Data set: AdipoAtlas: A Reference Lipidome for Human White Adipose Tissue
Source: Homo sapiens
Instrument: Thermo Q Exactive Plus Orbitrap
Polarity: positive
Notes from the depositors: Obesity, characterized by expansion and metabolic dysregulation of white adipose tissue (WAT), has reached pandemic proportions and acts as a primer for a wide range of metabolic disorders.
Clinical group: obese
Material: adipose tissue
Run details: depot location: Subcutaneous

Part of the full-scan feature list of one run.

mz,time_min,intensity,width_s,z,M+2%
1116.569,6.27,1.5e6,6,1,-
815.788,6.27,9.4e5,3,-,-
164.921,6.27,9.4e5,10,-,-
277.098,6.27,7.8e5,13,-,-
801.563,6.27,6.1e5,5,-,-
263.985,6.27,6.0e5,11,-,-
367.952,6.27,6.0e5,13,-,-
926.766,6.27,4.6e5,4,-,-
803.761,6.27,4.1e5,4,-,-
189.970,6.27,3.4e5,7,-,-
249.002,6.27,2.7e5,3,-,-
693.286,6.27,2.5e5,3,-,-
810.541,6.27,2.2e5,5,-,-
1034.566,6.28,2.4e6,6,1,27
610.781,6.28,6.5e5,4,2,-
966.072,6.28,4.3e5,2,2,-
883.566,6.28,4.2e5,4,2,-
501.260,6.28,4.1e5,11,-,-
803.073,6.28,4.0e5,5,-,-
158.027,6.29,2.4e6,3,-,-
280.954,6.29,2.2e6,14,-,-
854.567,6.29,1.4e6,7,-,-
282.950,6.29,9.3e5,16,-,-
953.064,6.29,5.9e5,4,-,-
800.557,6.29,4.5e5,5,-,-
993.563,6.29,4.3e5,7,-,-
842.567,6.29,3.0e5,5,-,-
1015.576,6.29,3.0e5,4,-,-
165.001,6.29,2.6e5,12,-,-
187.004,6.29,2.6e5,5,-,-
476.769,6.29,2.0e5,6,-,-
834.602,6.30,1.9e6,5,-,-
911.559,6.30,1.5e6,7,2,-
871.061,6.30,1.3e6,4,-,-
157.084,6.30,8.3e5,18,-,-
1078.592,6.30,6.4e5,5,1,-
796.612,6.30,6.1e5,6,-,-
950.547,6.30,5.8e5,5,1,-
822.569,6.30,5.5e5,3,2,-
509.313,6.30,5.4e5,4,2,-
369.950,6.30,3.4e5,5,-,-
906.081,6.30,3.2e5,3,-,-
514.268,6.30,3.1e5,5,-,-
885.076,6.30,3.0e5,6,-,-
1161.599,6.30,2.7e5,4,-,-
286.971,6.30,2.3e5,11,-,-
1074.561,6.30,2.0e5,6,-,-
197.137,6.30,2.0e5,5,-,-
789.058,6.31,1.9e6,4,1,-
994.572,6.31,8.2e5,6,1,-
158.013,6.31,7.7e5,4,-,-
933.573,6.31,6.6e5,5,2,-
1076.575,6.31,4.7e5,4,1,-
185.115,6.31,4.5e5,11,-,-
851.570,6.31,4.5e5,6,2,-
802.066,6.31,4.3e5,5,-,-
891.564,6.31,3.9e5,5,2,-
932.566,6.31,3.7e5,6,2,-
821.562,6.31,3.3e5,4,2,-
1171.842,6.31,2.8e5,4,-,-
386.202,6.31,2.5e5,5,-,-
996.589,6.32,1.8e6,5,1,20
868.544,6.32,1.5e6,5,1,-
892.572,6.32,9.1e5,5,1,-
804.531,6.32,7.6e5,7,1,-
402.765,6.32,6.3e5,6,2,-
281.952,6.32,6.2e5,10,-,-
975.077,6.32,4.8e5,3,2,-
285.949,6.32,4.0e5,6,-,-
632.794,6.32,3.8e5,4,-,-
729.478,6.32,3.4e5,7,-,-
955.081,6.32,2.7e5,4,-,-
850.563,6.32,2.5e5,6,2,-
1032.551,6.32,2.2e5,4,-,-
790.962,6.32,2.1e5,4,-,-
191.641,6.32,1.9e5,4,-,-
159.970,6.32,1.2e6,5,-,-
824.584,6.32,5.4e5,7,-,-
1160.596,6.32,3.9e5,5,-,-
1194.358,6.32,3.0e5,4,-,-
788.051,6.32,2.7e5,4,-,-
1192.345,6.32,2.5e5,4,2,-
891.059,6.32,2.2e5,3,-,-
809.562,6.33,1.6e6,5,2,-
808.554,6.33,6.9e5,5,2,-
198.951,6.33,5.4e5,8,-,-
843.572,6.33,3.0e5,9,2,-
1158.579,6.33,2.0e5,5,-,-
830.060,6.34,5.5e5,6,-,-
752.559,6.34,5.2e5,7,-,-
425.279,6.34,4.1e5,3,-,-
864.543,6.34,3.5e5,5,-,-
954.072,6.34,2.7e5,4,-,-
915.087,6.34,2.6e5,3,-,-
181.982,6.34,2.6e5,9,-,-
942.617,6.34,2.0e5,5,-,-
833.084,6.35,2.0e6,5,-,-
910.554,6.35,1.9e6,6,-,-
832.076,6.35,1.9e6,6,-,-
858.599,6.35,1.8e6,10,1,-
837.620,6.35,1.4e6,9,1,-
831.069,6.35,1.3e6,4,-,-
813.609,6.35,1.2e6,5,-,-
860.615,6.35,9.9e5,7,1,-
825.086,6.35,5.0e5,8,2,-
844.582,6.35,4.4e5,8,2,-
992.557,6.35,3.7e5,6,-,-
873.077,6.35,2.8e5,5,-,-
422.762,6.35,2.4e5,5,-,-
198.989,6.36,9.8e5,19,-,-
774.541,6.36,4.6e5,6,1,-
214.084,6.36,3.4e5,8,-,-
206.028,6.36,2.5e5,11,-,-
914.080,6.36,2.1e5,2,-,-
216.086,6.37,2.6e6,17,-,-
214.094,6.37,2.5e5,7,-,-
424.778,6.38,6.7e5,7,-,-
222.005,6.38,1.9e6,13,-,-
873.579,6.38,8.2e5,7,-,-
812.077,6.38,7.4e5,8,2,-
822.638,6.38,7.1e5,7,1,-
782.604,6.38,6.1e5,6,-,-
900.570,6.38,4.8e5,5,1,-
785.506,6.38,4.6e5,11,2,-
826.536,6.38,3.7e5,5,-,-
347.270,6.38,3.0e5,5,-,-
908.569,6.38,2.2e5,5,-,-
824.616,6.38,2.1e5,4,-,-
753.562,6.38,1.9e5,6,-,-
901.071,6.38,1.9e5,4,2,-
796.585,6.39,2.1e6,5,-,-
968.558,6.39,1.4e6,6,1,15
796.555,6.39,1.0e6,5,2,-
848.557,6.39,9.6e5,5,1,-
184.073,6.39,6.7e5,4,-,-
1050.561,6.39,5.3e5,5,1,-
844.525,6.39,4.3e5,5,1,-
834.089,6.39,4.1e5,7,-,-
844.619,6.39,3.9e5,6,-,-
845.622,6.39,3.8e5,3,1,-
741.480,6.39,3.7e5,4,-,-
798.591,6.39,2.8e5,4,-,-
859.568,6.39,2.3e5,5,2,-
887.056,6.39,2.2e5,5,-,-
815.053,6.39,2.0e5,4,-,-
185.959,6.39,2.0e5,5,-,-
818.605,6.40,2.1e6,12,1,-
410.762,6.40,1.4e6,7,2,-
820.623,6.40,8.8e5,9,1,-
782.607,6.40,8.4e5,8,1,-
874.592,6.40,7.5e5,6,1,-
880.538,6.40,6.1e5,6,1,-
845.552,6.40,3.3e5,5,2,-
745.478,6.40,2.8e5,2,-,-
826.094,6.40,2.6e5,7,-,-
1188.342,6.40,2.5e5,4,2,-
847.545,6.40,2.4e5,8,-,-
424.271,6.40,2.0e5,5,-,-
816.060,6.40,1.9e5,3,-,-
793.560,6.41,5.5e5,4,2,-
215.089,6.41,4.6e5,8,-,-
822.530,6.41,3.7e5,4,1,-
842.545,6.41,2.0e5,2,-,-
159.970,6.42,2.3e6,9,-,-
884.539,6.42,4.6e5,6,-,-
801.542,6.42,2.8e5,4,-,-
404.274,6.42,2.5e5,7,-,-
813.086,6.43,3.2e5,10,-,-
804.512,6.43,3.0e5,4,-,-
360.959,6.43,2.4e5,10,-,-
204.968,6.43,2.2e5,7,-,-
158.013,6.44,1.7e6,18,-,-
818.509,6.44,5.3e5,4,1,-
902.528,6.44,3.8e5,5,1,-
195.640,6.44,3.4e5,6,-,-
1189.348,6.44,2.7e5,5,2,-
202.969,6.44,2.0e6,9,-,-
820.075,6.44,8.4e5,6,2,-
785.056,6.44,6.1e5,5,-,-
759.609,6.44,5.1e5,6,1,-
804.044,6.44,4.3e5,5,-,-
846.541,6.44,4.2e5,8,-,-
885.542,6.44,3.8e5,5,-,-
917.605,6.44,3.3e5,6,-,-
832.562,6.44,3.3e5,8,1,-
416.780,6.44,2.7e5,8,-,-
218.943,6.44,2.5e5,5,-,-
791.074,6.44,2.4e5,8,-,-
409.754,6.44,2.3e5,2,-,-
1181.855,6.44,2.2e5,3,2,-
175.985,6.45,1.5e6,13,-,-
778.572,6.45,1.1e6,6,1,-
199.039,6.45,1.0e6,10,-,-
768.554,6.45,8.7e5,6,-,-
252.046,6.45,5.2e5,9,-,-
800.583,6.45,4.1e5,7,-,-
214.084,6.45,3.8e5,8,-,-
790.536,6.45,3.3e5,6,-,-
792.081,6.45,3.0e5,3,-,-
404.780,6.45,2.4e5,6,-,-
